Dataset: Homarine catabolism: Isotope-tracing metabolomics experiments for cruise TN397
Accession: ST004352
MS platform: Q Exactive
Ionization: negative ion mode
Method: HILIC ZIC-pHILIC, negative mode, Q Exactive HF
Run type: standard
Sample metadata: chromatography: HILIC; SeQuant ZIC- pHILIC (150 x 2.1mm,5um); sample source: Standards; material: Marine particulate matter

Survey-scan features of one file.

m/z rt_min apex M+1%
179.057 6.60 1.2e5 -
102.055 6.61 1.6e5 -
100.929 6.61 1.5e5 -
101.078 6.63 4.4e5 -
101.286 6.63 3.6e5 -
119.034 6.64 3.6e5 -
169.098 6.64 2.5e5 -
61.004 6.66 2.3e5 -
101.050 6.66 1.9e5 -
61.036 6.66 1.6e5 -
146.072 6.67 5.4e5 -
190.062 6.67 3.1e5 -
61.027 6.67 1.7e5 -
161.046 6.69 2.3e5 -
134.046 6.69 1.2e5 -
156.056 6.71 2.1e5 -
99.008 6.72 2.9e5 -
140.046 6.72 1.8e5 -
101.098 6.72 1.5e5 -
118.050 6.72 1.4e5 -
167.057 6.74 2.1e5 -
135.030 6.74 1.3e5 -
143.107 6.74 1.2e5 -
151.062 6.74 1.2e5 -
115.075 6.75 3.1e5 -
96.959 6.75 1.5e5 -
227.080 6.75 1.4e5 -
104.031 6.77 2.2e5 -
116.928 6.77 1.3e5 -
203.056 6.79 4.3e5 -
200.094 6.79 2.3e5 -
185.083 6.79 1.7e5 -
216.089 6.79 1.6e5 -
133.059 6.83 1.7e5 -
173.046 6.83 1.3e5 -
71.013 6.85 3.8e5 -
103.030 6.87 3.3e5 -
100.762 6.90 3.5e5 33
100.997 6.93 1.1e5 -
100.949 6.94 1.2e5 -
